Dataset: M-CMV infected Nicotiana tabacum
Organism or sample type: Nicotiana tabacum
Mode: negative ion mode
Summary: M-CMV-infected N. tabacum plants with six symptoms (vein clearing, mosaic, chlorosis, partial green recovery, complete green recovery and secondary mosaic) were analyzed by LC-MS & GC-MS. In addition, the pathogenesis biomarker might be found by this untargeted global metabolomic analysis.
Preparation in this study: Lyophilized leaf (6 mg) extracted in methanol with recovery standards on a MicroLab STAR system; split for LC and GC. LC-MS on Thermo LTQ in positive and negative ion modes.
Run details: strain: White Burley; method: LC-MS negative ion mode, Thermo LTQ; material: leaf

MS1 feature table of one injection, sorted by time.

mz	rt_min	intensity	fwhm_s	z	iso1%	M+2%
797.6	5.22	9.6e2	11	-	-	-
596.5	5.23	3.4e3	2	-	-	-
659.5	5.23	1.8e3	7	-	-	-
513.6	5.23	1.3e3	5	-	-	-
543.4	5.23	1.1e3	19	-	-	-
96.2	5.23	1.0e3	10	-	-	-
721.1	5.24	3.7e3	2	-	-	-
318.6	5.24	3.7e3	24	-	-	-
655.3	5.24	3.5e3	1	-	-	-
657.3	5.24	3.1e3	2	-	-	-
537.3	5.24	2.6e3	2	-	-	-
643.2	5.24	2.3e3	2	-	-	-
393.7	5.24	1.5e3	4	-	-	-
427.4	5.24	1.2e3	22	-	-	-
804.7	5.24	9.9e2	8	-	-	-
661.5	5.24	9.5e2	4	-	-	-
723.4	5.24	9.2e2	4	-	-	-
230.2	5.24	9.2e2	3	-	-	-
142.2	5.24	8.7e2	14	-	-	-
415.3	5.25	2.7e3	14	-	-	-
660.5	5.25	1.3e3	3	-	-	-
490.5	5.25	1.0e3	11	-	-	-
842.5	5.25	8.8e2	4	-	-	-
701.9	5.25	8.6e2	4	-	-	-
434.4	5.25	7.3e2	7	-	-	-
209.2	5.25	6.6e2	6	-	-	-
770.9	5.25	5.6e2	4	-	-	-
668.5	5.26	1.1e3	4	-	-	-
388.5	5.26	1.1e3	4	-	-	-
108.3	5.26	1.0e3	7	-	-	-
743.1	5.26	8.3e2	3	-	-	-
736.8	5.26	8.0e2	2	-	-	-
641.5	5.26	7.6e2	4	-	-	-
390.5	5.26	7.2e2	2	-	-	-
611.3	5.26	2.8e3	4	-	-	-
383.4	5.26	2.1e3	3	-	-	-
529.4	5.26	2.1e3	4	1	52	-
651.5	5.26	1.9e3	2	-	-	-
557.5	5.26	9.9e2	4	-	-	-
503.5	5.26	9.6e2	3	-	-	-
678.6	5.26	9.6e2	3	-	-	-
380.4	5.26	8.7e2	8	-	-	-
355.3	5.27	4.6e3	4	-	-	-
592.8	5.27	2.0e3	4	-	-	-
624.8	5.27	1.8e3	2	-	-	-
724.8	5.27	1.7e3	2	-	-	-
394.2	5.27	1.3e3	9	-	-	-
370.5	5.27	1.2e3	5	-	-	-
768.8	5.27	9.7e2	6	-	-	-
682.9	5.27	9.5e2	3	-	-	-
577.6	5.27	9.1e2	3	-	-	-
486.7	5.27	8.9e2	7	-	-	-
608.6	5.27	8.4e2	8	-	-	-
893.4	5.27	8.4e2	3	-	-	-
531.5	5.27	8.1e2	4	-	-	-
98.5	5.28	3.0e3	2	-	-	-
887.1	5.28	1.6e3	5	-	-	-
614.6	5.28	1.6e3	2	-	-	-
502.5	5.28	1.3e3	3	-	-	-
303.3	5.28	8.7e2	32	-	-	-
845.8	5.28	6.6e2	2	-	-	-
725.6	5.29	4.7e3	2	1	36	-
928.8	5.29	4.5e3	1	-	-	-
326.4	5.29	4.5e3	2	-	-	-
329.3	5.29	4.0e3	4	-	-	-
711.6	5.29	3.2e3	2	-	-	-
365.4	5.29	3.1e3	2	-	-	-
233.3	5.29	2.8e3	2	-	-	-
594.2	5.29	2.2e3	1	-	-	-
960.4	5.29	2.0e3	4	-	-	-
371.4	5.29	1.9e3	2	-	-	-
362.3	5.29	1.4e3	2	-	-	-
813.6	5.29	1.3e3	10	-	-	-
822.6	5.29	1.2e3	6	-	-	-
626.8	5.29	1.1e3	5	-	-	-
480.5	5.29	9.9e2	3	-	-	-
441.4	5.29	8.8e2	16	-	-	-
282.5	5.30	2.3e3	2	-	-	-
465.5	5.30	2.1e3	9	-	-	-
930.5	5.30	1.6e3	9	-	-	-
957.6	5.30	1.4e3	4	-	-	-
807.5	5.30	1.3e3	10	-	-	-
439.4	5.30	1.1e3	6	-	-	-
743.4	5.30	8.7e2	3	-	-	-
527.5	5.30	3.2e3	3	-	-	-
526.5	5.30	2.6e3	2	-	-	-
815.7	5.30	1.5e3	10	-	-	-
523.4	5.30	9.4e2	10	-	-	-
881.3	5.30	7.7e2	5	-	-	-
839.6	5.30	6.7e2	4	-	-	-
556.6	5.30	5.6e2	3	-	-	-
675.4	5.31	4.1e3	4	1	50	-
398.5	5.31	3.7e3	2	-	-	-
237.4	5.31	3.5e3	2	-	-	-
225.3	5.31	3.3e3	4	-	-	-
352.6	5.31	2.8e3	3	-	-	-
573.5	5.31	2.2e3	9	-	-	-
672.6	5.31	2.1e3	5	-	-	-
673.4	5.31	2.1e3	3	-	-	-
639.5	5.31	1.7e3	11	-	-	-
